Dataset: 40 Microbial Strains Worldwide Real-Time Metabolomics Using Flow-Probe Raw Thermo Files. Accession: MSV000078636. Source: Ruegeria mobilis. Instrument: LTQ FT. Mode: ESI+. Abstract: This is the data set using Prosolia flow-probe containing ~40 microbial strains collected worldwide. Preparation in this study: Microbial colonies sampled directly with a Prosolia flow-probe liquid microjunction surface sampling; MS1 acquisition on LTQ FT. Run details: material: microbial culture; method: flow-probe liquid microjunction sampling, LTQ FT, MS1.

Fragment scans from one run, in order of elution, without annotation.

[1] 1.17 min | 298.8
(282.9, 100) (282.0, 26) (280.9, 68) (280.0, 35) (271.7, 8) (270.8, 10) (255.0, 7) (240.8, 15) (229.9, 9) (213.0, 12)

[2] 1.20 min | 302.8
(286.0, 41) (285.0, 96) (284.0, 100) (275.0, 19) (273.9, 21) (265.9, 22) (244.8, 44) (243.9, 23) (234.8, 35) (175.9, 43)

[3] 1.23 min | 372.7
(356.9, 32) (356.0, 100) (355.0, 12) (354.0, 8) (314.9, 4) (313.9, 5) (256.9, 3)

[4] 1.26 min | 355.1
(339.0, 6) (285.8, 26) (284.8, 100) (268.9, 8) (267.9, 7) (266.9, 32)

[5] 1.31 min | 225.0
(212.8, 7) (210.9, 89) (209.9, 10) (208.9, 100) (207.9, 10) (206.9, 10) (197.0, 4) (192.8, 3)

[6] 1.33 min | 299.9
(284.0, 15) (282.9, 51) (282.0, 31) (280.9, 100) (213.0, 4)

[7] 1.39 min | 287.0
(270.8, 21) (269.9, 38) (268.9, 100)

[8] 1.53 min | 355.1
(338.9, 6) (336.9, 5) (285.8, 22) (284.8, 100) (268.9, 7) (267.9, 7) (266.9, 32)

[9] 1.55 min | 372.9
(356.0, 100) (355.0, 36) (353.9, 46) (340.0, 83) (314.8, 20) (313.9, 29) (313.0, 17) (311.9, 23) (256.8, 18) (254.8, 16)

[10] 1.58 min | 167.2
(149.8, 27) (148.8, 100) (139.8, 29) (138.8, 40) (137.8, 14) (122.9, 14) (121.9, 36) (119.9, 13) (97.8, 22) (96.8, 37)

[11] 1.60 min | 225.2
(210.8, 73) (209.9, 19) (208.9, 100) (207.9, 32) (206.8, 75) (205.9, 19) (196.9, 32) (164.8, 89) (98.6, 27) (96.6, 22)

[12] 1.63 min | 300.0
(282.9, 36) (282.0, 53) (280.9, 100) (271.0, 16) (262.8, 14) (242.8, 28) (240.8, 22) (238.8, 16) (232.8, 18) (180.9, 13)

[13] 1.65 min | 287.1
(271.0, 15) (269.8, 66) (268.9, 100) (268.0, 54) (229.8, 44) (227.9, 67) (226.9, 11) (188.9, 27) (171.0, 19) (155.0, 14)

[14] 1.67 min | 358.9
(341.9, 60) (340.9, 100) (340.0, 82) (322.9, 66) (300.9, 62) (290.8, 56) (288.8, 43) (287.8, 97) (286.8, 71) (242.8, 38)

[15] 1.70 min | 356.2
(338.9, 6) (286.8, 9) (285.8, 22) (284.9, 100) (268.9, 10) (267.9, 7) (266.9, 31)

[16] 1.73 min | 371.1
(355.0, 74) (354.0, 56) (353.0, 96) (352.0, 100) (312.9, 31) (311.9, 66) (309.8, 35) (256.0, 28) (254.8, 36) (180.7, 35)

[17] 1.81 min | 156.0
(129.7, 7) (126.8, 10) (112.8, 4) (111.8, 100) (96.7, 6) (73.8, 21) (70.8, 3)

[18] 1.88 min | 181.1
(163.8, 11) (162.8, 93) (161.8, 8) (154.9, 6) (153.9, 10) (152.9, 10) (148.9, 7) (137.8, 7) (136.8, 100) (135.7, 6)

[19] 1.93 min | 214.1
(196.9, 100) (195.8, 29) (194.9, 17) (184.9, 29) (168.9, 8) (155.8, 12) (154.9, 32) (153.8, 10) (129.0, 5) (96.6, 12)

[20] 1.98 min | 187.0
(175.7, 19) (169.8, 19) (168.8, 48) (167.8, 30) (159.9, 14) (158.9, 59) (157.9, 100) (142.9, 15) (141.8, 24) (69.8, 9)

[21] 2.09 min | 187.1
(175.7, 18) (169.8, 10) (168.9, 26) (167.8, 27) (159.9, 11) (158.8, 38) (157.8, 100) (142.9, 12) (141.9, 23) (80.6, 7)

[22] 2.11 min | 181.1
(180.8, 6) (163.8, 13) (162.8, 100) (161.9, 11) (153.8, 8) (152.9, 9) (137.9, 10) (136.8, 94) (135.7, 10) (134.9, 5)

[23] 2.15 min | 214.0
(196.9, 100) (195.8, 45) (194.9, 17) (184.9, 24) (172.0, 6) (168.9, 9) (155.8, 14) (154.9, 36) (153.9, 13) (96.6, 24)

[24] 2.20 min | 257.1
(239.9, 5) (238.9, 38) (237.9, 23) (212.9, 8) (198.7, 62) (196.8, 28) (157.9, 5) (139.9, 100) (82.7, 5) (80.6, 6)

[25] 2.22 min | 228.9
(211.9, 22) (210.8, 89) (209.8, 100) (200.9, 11) (199.9, 20) (191.8, 12) (184.0, 7) (131.8, 24) (112.6, 17) (69.7, 10)

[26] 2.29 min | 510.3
(493.2, 39) (492.2, 100) (491.1, 16) (474.0, 8) (465.0, 10) (453.1, 20) (451.9, 12) (451.0, 15) (394.9, 12) (381.1, 13)

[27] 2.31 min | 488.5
(471.2, 36) (470.2, 100) (469.2, 6) (453.2, 15) (452.2, 11) (430.9, 6) (429.9, 8) (420.7, 4) (414.2, 10) (413.2, 37)

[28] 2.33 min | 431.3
(414.0, 59) (413.1, 100) (412.1, 87) (401.0, 56) (373.9, 93) (372.0, 67) (360.8, 43) (359.7, 97) (358.7, 34) (341.9, 44)

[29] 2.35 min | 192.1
(174.8, 20) (173.8, 100) (172.9, 11)

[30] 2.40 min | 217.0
(199.8, 14) (198.9, 100) (197.9, 64) (188.9, 14) (187.9, 9) (180.9, 10) (172.9, 12) (158.9, 8) (90.7, 12) (80.6, 77)

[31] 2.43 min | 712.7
(695.3, 79) (694.3, 100) (693.3, 76) (677.1, 33) (675.1, 36) (666.8, 49) (654.8, 33) (653.8, 33) (596.8, 35) (595.7, 36)

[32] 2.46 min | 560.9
(550.9, 59) (544.1, 55) (543.2, 100) (542.3, 96) (541.6, 54) (523.8, 72) (514.9, 64) (501.8, 67) (445.8, 52) (443.9, 77)

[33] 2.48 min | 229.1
(211.9, 15) (210.8, 100) (209.9, 83) (200.9, 15) (199.8, 16) (191.8, 9) (131.8, 26) (112.7, 14) (102.9, 8) (69.7, 8)

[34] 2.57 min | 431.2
(414.0, 31) (413.1, 100) (412.0, 59) (401.0, 34) (373.9, 68) (372.9, 34) (371.9, 75) (362.8, 26) (359.7, 44) (341.9, 26)

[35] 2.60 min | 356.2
(339.0, 8) (338.0, 4) (337.0, 5) (286.8, 14) (285.8, 27) (284.8, 100) (268.9, 11) (267.9, 8) (266.9, 36)

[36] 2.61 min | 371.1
(355.0, 28) (354.0, 37) (353.0, 60) (352.0, 73) (313.9, 19) (312.8, 35) (311.8, 100) (309.9, 32) (254.8, 38) (252.8, 20)

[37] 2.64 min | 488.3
(471.2, 34) (470.2, 100) (469.1, 11) (453.1, 16) (452.1, 15) (430.9, 9) (429.9, 15) (429.0, 10) (414.3, 9) (413.2, 33)

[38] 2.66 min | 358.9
(342.0, 93) (340.8, 88) (339.9, 96) (301.8, 53) (300.8, 51) (290.8, 38) (287.8, 100) (286.8, 71) (285.9, 36) (269.9, 44)

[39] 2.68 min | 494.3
(477.1, 53) (476.1, 100) (475.0, 35) (458.1, 23) (436.9, 51) (435.8, 36) (434.8, 49) (378.8, 32) (377.8, 21) (376.8, 27)

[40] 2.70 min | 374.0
(357.0, 81) (356.0, 100) (355.0, 51) (340.0, 82) (314.9, 26) (313.0, 19) (298.9, 17) (277.0, 17) (256.7, 31) (254.7, 28)

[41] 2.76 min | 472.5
(455.2, 37) (454.2, 100) (437.2, 16) (436.0, 11) (414.9, 12) (413.9, 15) (404.7, 12) (398.2, 10) (397.2, 43) (355.9, 9)

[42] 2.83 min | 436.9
(420.1, 33) (419.0, 100) (418.0, 53) (407.1, 28) (393.1, 28) (379.8, 31) (378.9, 55) (377.9, 62) (368.7, 32) (320.8, 36)

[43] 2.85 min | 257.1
(238.9, 40) (237.9, 21) (199.9, 11) (198.7, 100) (196.7, 31) (139.9, 40) (102.8, 13) (88.8, 10) (82.7, 8) (80.7, 10)

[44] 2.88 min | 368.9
(352.1, 32) (351.0, 84) (350.0, 100) (311.9, 24) (310.8, 55) (309.9, 86) (308.9, 25) (307.9, 31) (252.8, 48) (238.8, 17)

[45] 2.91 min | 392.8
(375.0, 100) (373.9, 71) (356.8, 13) (356.0, 19) (334.8, 35) (333.9, 65) (324.8, 21) (288.0, 17) (276.8, 17) (273.8, 21)

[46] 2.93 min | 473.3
(456.2, 11) (455.2, 46) (454.2, 100) (437.1, 23) (415.9, 10) (414.9, 14) (414.1, 11) (404.7, 10) (398.2, 12) (397.2, 39)

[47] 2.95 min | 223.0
(212.8, 23) (210.8, 24) (208.8, 95) (206.9, 75) (205.9, 39) (204.9, 56) (203.8, 33) (194.9, 35) (164.7, 85) (96.7, 100)

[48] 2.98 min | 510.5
(493.2, 50) (492.2, 100) (491.1, 30) (474.0, 25) (452.9, 41) (451.8, 27) (451.0, 25) (442.9, 19) (394.9, 30) (381.1, 24)

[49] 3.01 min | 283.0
(282.7, 5) (268.9, 12) (267.9, 26) (266.9, 100) (266.0, 51) (264.9, 65) (214.0, 4)

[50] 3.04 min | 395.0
(378.1, 21) (377.0, 89) (375.9, 100) (357.9, 22) (336.9, 50) (335.9, 75) (334.9, 22) (333.9, 43) (326.8, 34) (278.8, 63)

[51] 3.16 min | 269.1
(255.8, 13) (254.8, 50) (253.9, 25) (252.9, 100) (251.9, 15) (250.9, 23) (249.9, 10) (232.9, 9) (200.7, 10) (96.6, 11)

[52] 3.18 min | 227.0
(211.9, 14) (210.9, 19) (209.9, 59) (208.9, 100) (207.9, 18) (198.8, 97) (198.0, 13) (182.9, 17) (180.9, 32) (158.7, 34)

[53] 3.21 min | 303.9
(287.0, 35) (285.9, 100) (284.9, 83) (245.8, 72) (244.8, 59) (243.9, 34) (242.9, 39) (186.9, 65) (139.9, 50) (112.6, 32)

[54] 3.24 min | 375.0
(358.0, 30) (357.0, 51) (356.0, 92) (341.0, 14) (339.9, 100) (316.8, 23) (306.8, 16) (298.9, 17) (277.0, 15) (258.8, 21)

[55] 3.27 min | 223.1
(212.8, 17) (210.9, 16) (208.9, 55) (206.9, 48) (205.9, 28) (204.9, 35) (203.9, 27) (194.8, 23) (164.7, 100) (96.6, 57)

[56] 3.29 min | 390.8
(373.9, 72) (373.0, 92) (372.0, 72) (333.9, 100) (332.9, 56) (331.9, 34) (322.9, 37) (273.9, 43) (272.8, 41) (271.9, 64)

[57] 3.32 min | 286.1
(269.9, 47) (268.8, 100) (268.0, 6) (266.9, 12) (248.9, 4) (227.9, 14) (226.8, 5)

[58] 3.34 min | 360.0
(343.0, 100) (342.0, 85) (341.0, 67) (323.0, 27) (302.9, 25) (301.9, 34) (300.8, 36) (290.8, 29) (288.8, 31) (242.7, 37)

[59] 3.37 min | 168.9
(153.9, 11) (152.9, 13) (151.8, 71) (150.8, 100) (149.9, 22) (141.9, 12) (140.8, 52) (139.8, 20) (123.9, 12) (122.9, 9)

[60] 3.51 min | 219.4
(204.1, 12) (203.0, 48) (201.9, 14) (200.8, 100) (199.0, 10) (174.9, 7) (163.1, 13) (159.0, 23) (149.0, 7) (82.6, 34)

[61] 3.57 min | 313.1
(295.9, 36) (295.0, 74) (294.0, 100) (284.9, 14) (255.9, 16) (254.8, 57) (253.9, 37) (252.8, 25) (196.9, 22) (186.9, 22)

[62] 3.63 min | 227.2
(212.8, 15) (211.9, 7) (210.8, 40) (209.8, 16) (208.8, 100) (198.9, 17) (180.8, 7) (158.8, 14)

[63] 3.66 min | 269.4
(256.9, 4) (255.9, 13) (254.8, 42) (253.9, 28) (252.9, 100) (251.9, 5) (251.0, 9)

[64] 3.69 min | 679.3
(661.3, 74) (660.5, 100) (642.9, 58) (641.9, 63) (620.6, 79) (619.7, 70) (563.7, 70) (562.7, 59) (561.8, 83) (560.7, 64)

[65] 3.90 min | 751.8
(734.2, 49) (733.4, 49) (732.6, 100) (714.8, 46) (693.7, 41) (692.7, 57) (682.5, 41) (635.8, 37) (634.7, 84) (632.5, 37)

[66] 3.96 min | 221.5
(206.8, 45) (206.0, 14) (205.0, 22) (203.8, 50) (202.8, 90) (193.0, 19) (164.8, 17) (90.8, 17) (78.7, 13) (72.7, 100)

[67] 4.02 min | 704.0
(686.2, 71) (685.3, 100) (684.2, 75) (668.0, 46) (667.0, 57) (644.8, 54) (634.5, 44) (587.9, 58) (586.8, 91) (584.7, 42)

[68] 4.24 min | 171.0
(155.9, 27) (155.0, 20) (153.9, 10) (152.8, 64) (151.8, 85) (142.8, 100) (141.9, 14) (128.8, 17) (112.6, 35) (110.7, 46)

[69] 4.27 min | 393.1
(376.1, 15) (375.1, 100) (374.0, 51) (355.9, 15) (335.9, 16) (334.8, 34) (333.9, 72) (324.8, 20) (288.0, 18) (273.9, 16)

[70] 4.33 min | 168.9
(153.9, 11) (152.9, 12) (151.8, 78) (150.8, 100) (149.9, 22) (140.8, 52) (139.8, 27) (123.9, 10) (122.8, 10) (69.8, 12)

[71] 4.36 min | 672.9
(655.3, 81) (654.2, 100) (637.0, 41) (636.0, 50) (626.7, 50) (615.8, 47) (614.9, 42) (557.7, 44) (556.8, 58) (555.8, 79)

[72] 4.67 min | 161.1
(145.9, 8) (144.9, 26) (143.8, 16) (142.8, 39) (132.9, 100) (131.9, 10) (118.8, 48) (116.8, 9) (115.8, 70) (104.8, 30)

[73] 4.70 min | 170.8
(155.9, 10) (155.0, 7) (152.9, 17) (151.8, 100) (142.9, 33) (141.8, 11) (129.0, 5) (123.9, 3) (112.6, 14) (110.8, 7)

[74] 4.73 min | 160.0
(144.9, 41) (141.8, 28) (140.8, 24) (132.9, 89) (131.8, 19) (130.8, 90) (116.8, 34) (115.8, 100) (114.8, 22) (90.6, 30)

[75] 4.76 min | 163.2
(148.8, 23) (144.8, 100) (143.8, 43) (134.9, 53) (133.9, 25) (120.8, 64) (119.8, 63) (106.8, 57) (104.9, 46) (80.8, 19)

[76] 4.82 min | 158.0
(141.8, 18) (138.8, 18) (130.9, 33) (129.8, 11) (128.8, 100) (114.8, 34) (113.8, 64) (112.8, 40) (111.8, 36) (73.8, 27)

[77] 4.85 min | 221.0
(206.9, 38) (206.0, 12) (204.9, 25) (203.9, 17) (203.0, 61) (201.8, 14) (193.0, 13) (165.0, 11) (73.8, 11) (72.7, 100)

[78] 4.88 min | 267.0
(254.8, 9) (253.8, 18) (252.8, 66) (251.8, 27) (250.9, 100) (249.9, 18) (248.9, 28) (247.9, 9) (208.8, 11) (198.7, 21)

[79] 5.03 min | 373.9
(358.0, 24) (357.0, 100) (356.0, 43) (355.0, 20) (340.0, 34) (316.9, 11) (314.9, 13) (313.0, 10) (256.7, 13) (254.8, 11)

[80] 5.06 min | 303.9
(287.0, 32) (285.9, 75) (284.9, 100) (245.8, 47) (244.8, 65) (243.9, 21) (242.9, 31) (186.9, 67) (140.0, 41) (112.6, 23)

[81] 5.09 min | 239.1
(223.0, 18) (221.9, 32) (220.8, 57) (219.9, 51) (212.0, 16) (210.9, 18) (209.9, 18) (197.0, 11) (180.8, 100) (112.7, 43)

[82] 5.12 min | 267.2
(266.9, 9) (254.8, 9) (253.8, 19) (252.8, 62) (251.8, 28) (250.9, 100) (249.9, 17) (248.9, 27) (208.8, 11) (198.7, 19)

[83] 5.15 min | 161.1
(145.9, 8) (144.9, 25) (143.8, 18) (142.8, 24) (133.9, 10) (132.8, 100) (119.8, 10) (118.9, 51) (115.8, 36) (104.8, 36)

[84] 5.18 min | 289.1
(271.9, 13) (270.9, 16) (269.9, 32) (230.9, 4) (229.8, 100) (227.9, 12) (213.8, 9)

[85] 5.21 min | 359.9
(343.0, 100) (342.0, 78) (341.0, 64) (322.9, 62) (301.8, 47) (300.8, 78) (290.8, 83) (288.8, 34) (244.7, 28) (242.7, 55)

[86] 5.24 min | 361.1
(344.0, 41) (342.9, 100) (342.0, 38) (304.0, 16) (302.8, 26) (301.8, 23) (292.9, 15) (244.8, 25) (242.7, 13) (213.9, 21)

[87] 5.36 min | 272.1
(256.8, 4) (254.9, 18) (254.0, 5) (252.9, 10) (214.9, 3) (213.8, 100)

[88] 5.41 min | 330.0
(313.0, 40) (312.0, 94) (311.0, 31) (302.9, 23) (272.9, 27) (271.9, 100) (270.8, 45) (268.8, 13) (200.9, 47) (186.8, 22)

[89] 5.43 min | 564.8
(555.5, 44) (547.1, 99) (546.0, 100) (528.0, 44) (506.9, 44) (505.9, 71) (452.1, 43) (448.8, 45) (447.9, 79) (445.7, 41)

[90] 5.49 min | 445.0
(429.0, 50) (427.1, 56) (426.0, 56) (387.9, 48) (386.9, 72) (385.9, 100) (383.9, 43) (376.8, 44) (329.9, 60) (328.9, 64)

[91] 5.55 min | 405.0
(388.0, 46) (387.0, 73) (386.0, 49) (347.9, 44) (346.9, 66) (345.9, 80) (289.9, 38) (288.8, 50) (287.9, 100) (213.9, 72)

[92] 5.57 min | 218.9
(203.0, 100) (202.0, 13) (200.9, 100) (199.9, 60) (198.9, 44) (189.9, 13) (174.9, 15) (163.0, 14) (158.8, 45) (82.7, 39)

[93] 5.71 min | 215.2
(197.9, 20) (196.9, 100) (195.8, 12) (186.9, 4) (171.9, 6) (155.9, 5) (154.9, 32) (153.9, 13) (98.6, 14) (96.7, 24)

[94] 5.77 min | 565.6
(555.4, 35) (548.1, 51) (547.1, 100) (546.1, 40) (528.9, 35) (506.8, 52) (452.2, 34) (450.0, 41) (448.8, 51) (446.7, 32)

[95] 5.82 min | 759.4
(748.8, 18) (741.3, 63) (740.3, 100) (723.0, 25) (722.0, 40) (700.3, 46) (690.3, 19) (642.9, 28) (642.1, 40) (640.7, 30)

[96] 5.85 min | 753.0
(742.9, 49) (735.5, 46) (734.8, 26) (734.0, 100) (715.9, 35) (708.3, 16) (693.8, 42) (636.8, 24) (635.8, 57) (633.7, 38)

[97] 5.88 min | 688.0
(671.1, 52) (670.2, 95) (669.3, 79) (668.5, 77) (650.8, 43) (628.9, 59) (572.8, 78) (571.8, 58) (570.8, 100) (568.7, 43)

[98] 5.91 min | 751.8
(734.1, 87) (733.3, 100) (732.4, 80) (715.9, 48) (714.9, 64) (692.6, 48) (635.7, 48) (634.7, 73) (633.7, 39) (632.6, 43)

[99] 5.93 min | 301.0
(284.0, 31) (283.0, 100) (282.0, 45) (264.9, 18) (243.9, 29) (242.8, 51) (241.9, 14) (240.9, 12) (232.8, 50) (186.9, 18)

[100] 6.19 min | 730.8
(713.3, 55) (712.2, 100) (711.2, 59) (693.6, 54) (672.7, 41) (671.6, 44) (614.7, 49) (613.7, 70) (612.7, 34) (611.8, 42)

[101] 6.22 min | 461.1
(443.1, 62) (442.1, 59) (424.9, 33) (403.9, 41) (402.8, 100) (401.9, 77) (400.9, 36) (392.8, 45) (345.9, 43) (344.8, 49)

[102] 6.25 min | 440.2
(423.1, 35) (422.1, 41) (421.0, 35) (397.1, 28) (382.9, 100) (381.9, 83) (380.9, 46) (324.9, 30) (324.0, 36) (322.9, 43)

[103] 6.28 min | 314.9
(298.1, 19) (296.9, 75) (296.0, 100) (270.9, 19) (256.8, 31) (255.8, 43) (254.8, 24) (253.8, 24) (198.7, 22) (139.8, 27)

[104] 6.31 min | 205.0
(188.9, 32) (187.9, 65) (186.9, 100) (185.8, 19) (176.9, 23) (169.8, 6) (144.8, 33) (144.0, 8) (90.7, 9) (62.7, 38)

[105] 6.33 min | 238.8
(238.9, 17) (222.0, 15) (220.8, 93) (219.9, 97) (210.9, 34) (209.9, 43) (195.0, 18) (180.7, 100) (139.9, 23) (84.7, 18)

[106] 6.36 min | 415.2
(397.0, 30) (396.1, 23) (385.1, 68) (357.9, 25) (356.9, 24) (356.0, 72) (345.7, 30) (344.6, 100) (326.9, 43) (298.9, 20)

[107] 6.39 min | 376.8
(360.1, 29) (359.0, 66) (358.0, 39) (339.9, 19) (319.9, 29) (318.8, 42) (317.9, 100) (260.8, 19) (259.8, 20) (187.0, 14)

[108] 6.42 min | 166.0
(150.9, 8) (147.9, 7) (146.9, 16) (136.8, 16) (134.9, 10) (123.0, 11) (121.9, 7) (120.9, 100) (108.8, 12) (94.8, 7)

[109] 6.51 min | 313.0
(295.9, 17) (294.9, 55) (293.9, 100) (254.8, 54) (253.8, 33) (252.8, 24) (251.9, 14) (196.8, 29) (186.9, 19) (164.8, 17)

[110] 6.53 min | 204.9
(188.8, 12) (187.9, 25) (186.9, 100) (185.9, 16) (176.9, 22) (162.9, 8) (160.9, 6) (144.8, 34) (90.8, 9) (62.7, 35)

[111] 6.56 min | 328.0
(311.0, 49) (310.0, 100) (309.0, 36) (303.1, 31) (282.0, 39) (270.9, 63) (268.8, 68) (232.9, 29) (208.7, 22) (159.8, 83)

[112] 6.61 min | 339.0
(324.0, 21) (322.9, 75) (322.0, 21) (321.0, 100) (320.0, 42) (302.8, 21) (282.0, 20) (280.8, 58) (279.9, 29) (222.8, 46)

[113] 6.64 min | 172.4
(157.9, 20) (157.0, 39) (154.9, 100) (153.8, 54) (144.9, 99) (143.8, 55) (130.8, 62) (126.9, 28) (115.9, 28) (114.7, 30)

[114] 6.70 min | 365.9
(348.9, 15) (347.9, 25) (346.9, 31) (329.0, 33) (308.8, 44) (307.8, 100) (306.8, 57) (296.8, 19) (249.9, 25) (248.8, 18)

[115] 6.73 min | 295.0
(278.0, 29) (276.9, 100) (276.0, 32) (266.9, 31) (251.0, 70) (248.9, 27) (236.9, 26) (226.8, 39) (224.8, 56) (164.8, 26)

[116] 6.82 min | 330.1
(312.9, 36) (312.0, 90) (311.0, 43) (302.9, 27) (272.8, 25) (271.8, 100) (270.8, 64) (268.8, 21) (200.9, 41) (186.9, 23)

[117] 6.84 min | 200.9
(182.8, 100) (181.8, 57) (177.8, 23) (173.8, 20) (172.9, 20) (159.8, 41) (98.8, 23) (82.7, 39) (80.7, 33) (73.8, 23)

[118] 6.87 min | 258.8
(241.8, 57) (240.8, 42) (239.9, 68) (222.9, 21) (221.9, 27) (214.0, 21) (200.7, 80) (199.9, 100) (198.7, 76) (140.8, 19)
